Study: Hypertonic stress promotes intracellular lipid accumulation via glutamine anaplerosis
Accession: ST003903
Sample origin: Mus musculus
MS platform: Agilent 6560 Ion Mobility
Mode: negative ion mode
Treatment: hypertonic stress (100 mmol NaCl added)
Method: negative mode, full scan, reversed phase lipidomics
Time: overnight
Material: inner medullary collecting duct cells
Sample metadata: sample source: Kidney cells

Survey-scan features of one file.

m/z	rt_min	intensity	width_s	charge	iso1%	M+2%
675.665	16.11	9.5e3	28	-	-	-
799.669	16.13	2.3e4	20	-	-	-
745.741	16.13	1.3e4	20	-	-	-
851.663	16.13	1.1e4	15	-	-	-
757.744	16.13	1.1e4	6	-	-	-
873.825	16.15	1.0e4	17	-	-	-
635.630	16.15	9.4e3	14	-	-	-
777.750	16.15	8.4e3	7	-	-	-
292.996	16.16	9.0e3	13	-	-	-
1643.337	16.16	8.9e3	4	1	111	-
733.709	16.16	8.1e3	5	-	-	-
507.478	16.16	8.0e3	7	-	-	-
800.670	16.18	1.3e4	18	-	-	-
896.640	16.18	1.2e4	6	-	-	-
818.801	16.18	8.8e3	10	-	-	-
862.823	16.18	8.2e3	6	-	-	-
866.664	16.20	1.2e4	15	-	-	-
267.005	16.20	9.8e3	11	-	-	-
1041.070	16.20	7.7e3	8	-	-	-
848.809	16.21	1.2e4	22	-	-	-
931.868	16.21	9.1e3	25	-	-	-
1063.794	16.23	8.5e3	7	-	-	-
591.606	16.24	1.5e4	25	-	-	-
214.995	16.24	7.7e3	13	-	-	-
297.002	16.26	1.1e4	9	-	-	-
791.598	16.26	8.2e3	18	-	-	-
1006.781	16.26	8.0e3	15	-	-	-
980.768	16.28	2.4e4	10	1	69	-
887.841	16.28	1.8e4	28	1	62	-
773.772	16.28	1.3e4	21	-	-	-
443.015	16.28	1.2e4	18	-	-	-
296.998	16.28	1.2e4	15	-	-	-
261.000	16.28	8.5e3	13	-	-	-
271.003	16.29	1.2e4	8	-	-	-
1015.793	16.29	9.7e3	7	-	-	-
680.656	16.31	2.1e4	5	1	53	-
863.654	16.31	8.2e3	5	-	-	-
1014.787	16.34	1.3e4	12	-	-	-
962.758	16.34	1.1e4	5	-	-	-
803.781	16.36	1.7e4	13	1	62	-
303.004	16.36	1.3e4	53	-	-	-
305.020	16.36	9.7e3	22	-	-	-
251.005	16.36	8.6e3	10	-	-	-
988.773	16.38	2.5e4	11	1	70	-
285.206	16.38	8.4e3	18	-	-	-
111.045	16.38	8.0e3	13	-	-	-
1044.935	16.41	1.4e4	154	-	-	-
232.985	16.41	9.6e3	6	-	-	-
205.006	16.41	7.6e3	8	-	-	-
271.004	16.43	1.0e4	11	-	-	-
241.005	16.44	1.3e4	14	-	-	-
176.998	16.44	1.2e4	154	-	-	-
243.160	16.44	9.6e3	76	-	-	-
185.028	16.44	8.3e3	7	-	-	-
443.016	16.46	1.3e4	9	-	-	-
945.878	16.46	9.0e3	33	-	-	-
1173.076	16.46	7.7e3	14	-	-	-
1107.065	16.48	8.4e3	10	-	-	-
812.653	16.49	1.2e4	6	-	-	-
162.983	16.49	1.1e4	137	-	-	-
1171.076	16.49	7.7e3	12	-	-	-
595.025	16.51	1.4e4	82	-	-	-
1006.784	16.51	1.2e4	5	-	-	-
233.003	16.51	8.8e3	24	-	-	-
229.007	16.51	8.6e3	26	-	-	-
1095.071	16.51	8.1e3	11	-	-	-
1191.075	16.51	7.7e3	16	-	-	-
875.842	16.53	1.9e4	19	1	63	-
289.007	16.53	1.5e4	117	-	-	-
219.003	16.53	1.2e4	45	-	-	-
211.000	16.53	1.0e4	17	-	-	-
1037.787	16.53	9.5e3	4	-	-	-
1153.075	16.53	8.4e3	9	-	-	-
1189.076	16.53	8.0e3	10	-	-	-
719.041	16.54	1.5e4	443	-	-	-
1294.916	16.54	1.4e4	140	-	-	-
327.003	16.54	1.3e4	29	-	-	-
1194.923	16.54	1.3e4	154	-	-	-
1032.798	16.54	1.2e4	6	-	-	-
1169.075	16.54	8.0e3	10	-	-	-
964.774	16.56	2.1e4	11	1	58	-
369.005	16.56	1.7e4	59	-	-	-
871.847	16.56	1.2e4	9	-	-	-
223.001	16.56	1.0e4	15	-	-	-
166.994	16.56	9.3e3	11	-	-	-
795.045	16.58	1.3e4	83	-	-	-
337.007	16.58	1.3e4	47	-	-	-
1093.068	16.58	9.1e3	52	-	-	-
286.999	16.59	1.8e4	136	-	-	-
242.991	16.59	1.7e4	74	-	-	-
649.034	16.59	1.4e4	450	-	-	-
814.668	16.59	1.0e4	4	-	-	-
1185.078	16.59	7.8e3	33	-	-	-
435.014	16.61	1.7e4	435	-	-	-
285.000	16.61	1.5e4	128	-	-	-
304.997	16.61	1.4e4	13	-	-	-
273.008	16.61	1.3e4	15	-	-	-
305.020	16.61	1.2e4	13	-	-	-
1065.810	16.61	1.2e4	8	-	-	-
271.018	16.61	8.2e3	8	-	-	-
843.051	16.63	1.3e4	447	-	-	-
255.005	16.63	1.2e4	16	-	-	-
966.786	16.63	1.1e4	6	-	-	-
873.854	16.63	1.0e4	8	-	-	-
1004.770	16.63	9.9e3	4	-	-	-
369.007	16.64	1.6e4	19	-	-	-
1244.920	16.64	1.5e4	148	-	-	-
1013.778	16.64	1.0e4	4	-	-	-
787.789	16.64	1.0e4	7	-	-	-
1005.064	16.64	1.0e4	435	-	-	-
207.004	16.64	8.4e3	10	-	-	-
1135.071	16.64	8.1e3	13	-	-	-
214.996	16.66	9.9e3	25	-	-	-
940.769	16.68	2.2e4	11	1	50	-
265.008	16.68	1.1e4	28	-	-	-
185.028	16.68	9.1e3	38	-	-	-
760.514	16.68	7.8e3	14	-	-	-
263.003	16.69	1.3e4	48	-	-	-
252.991	16.69	1.3e4	92	-	-	-
795.049	16.69	1.3e4	17	-	-	-
917.057	16.69	1.2e4	444	-	-	-
1394.914	16.69	9.0e3	13	-	-	-
597.029	16.71	1.6e4	386	2	50	-
655.035	16.71	1.5e4	445	-	-	-
457.016	16.71	1.4e4	448	-	-	-
745.040	16.71	1.3e4	449	-	-	-
667.037	16.71	1.3e4	439	-	-	-
425.013	16.71	1.3e4	89	-	-	-
1201.078	16.71	7.7e3	20	-	-	-
467.016	16.73	1.7e4	237	-	-	-
1008.799	16.73	1.6e4	10	1	78	-
327.001	16.73	1.3e4	26	-	-	-
1165.074	16.73	8.6e3	29	-	-	-
625.033	16.74	1.5e4	445	-	-	-
553.025	16.74	1.4e4	447	-	-	-
337.027	16.74	1.3e4	7	-	-	-
369.034	16.74	1.1e4	55	-	-	-
212.997	16.74	1.0e4	53	-	-	-
644.962	16.74	9.5e3	28	-	-	-
1187.079	16.74	8.4e3	31	-	-	-
1189.077	16.74	8.3e3	16	-	-	-
381.001	16.76	1.9e4	86	-	-	-
345.005	16.76	1.5e4	46	-	-	-
349.006	16.76	1.4e4	139	-	-	-
787.046	16.76	1.4e4	451	-	-	-
429.016	16.76	1.4e4	123	-	-	-
272.996	16.76	1.1e4	7	-	-	-
929.888	16.76	1.0e4	13	-	-	-
619.639	16.78	1.4e4	29	-	-	-
264.996	16.78	1.4e4	7	-	-	-
212.999	16.78	9.4e3	31	-	-	-
1137.074	16.78	8.5e3	7	-	-	-
401.010	16.79	2.0e4	402	-	-	-
299.001	16.79	1.6e4	147	-	-	-
577.027	16.79	1.5e4	445	-	-	-
615.031	16.79	1.5e4	446	-	-	-
621.033	16.79	1.4e4	447	-	-	-
215.092	16.79	8.2e3	12	-	-	-
1144.927	16.81	1.2e4	153	-	-	-
205.006	16.81	9.4e3	7	-	-	-
815.819	16.81	8.5e3	7	-	-	-
1229.084	16.81	7.8e3	9	-	-	-
333.009	16.83	1.6e4	138	-	-	-
305.006	16.83	1.3e4	6	-	-	-
947.059	16.83	1.2e4	443	-	-	-
1369.915	16.83	1.1e4	15	1	79	-
898.689	16.83	9.2e3	25	-	-	-
199.000	16.83	8.2e3	16	-	-	-
415.015	16.84	1.8e4	445	-	-	-
254.988	16.84	1.6e4	24	-	-	-
757.044	16.84	1.5e4	440	-	-	-
264.991	16.84	1.4e4	110	-	-	-
767.046	16.84	1.3e4	452	-	-	-
781.046	16.84	1.3e4	454	-	-	-
279.001	16.84	1.3e4	111	-	-	-
265.008	16.84	1.0e4	39	-	-	-
1191.079	16.84	8.1e3	13	-	-	-
1203.079	16.84	7.9e3	7	-	-	-
1139.073	16.84	7.8e3	10	-	-	-
677.035	16.86	1.6e4	445	-	-	-
679.037	16.86	1.4e4	444	-	-	-
1344.910	16.86	1.4e4	39	-	-	-
267.005	16.86	1.2e4	40	-	-	-
1343.900	16.86	8.9e3	8	-	-	-
1173.080	16.86	8.7e3	367	-	-	-
1171.077	16.86	7.8e3	16	-	-	-
313.238	16.86	7.7e3	14	-	-	-
1179.077	16.86	7.7e3	18	-	-	-
325.002	16.88	1.6e4	394	-	-	-
379.009	16.88	1.6e4	132	-	-	-
645.031	16.88	1.5e4	423	-	-	-
791.046	16.88	1.4e4	448	-	-	-
633.652	16.88	1.4e4	29	-	-	-
845.828	16.88	1.1e4	9	-	-	-
1033.064	16.88	1.1e4	402	-	-	-
595.022	16.89	1.5e4	63	-	-	-
298.994	16.89	1.5e4	12	-	-	-
823.049	16.89	1.3e4	445	-	-	-
292.998	16.89	1.3e4	102	-	-	-
809.047	16.89	1.3e4	446	-	-	-
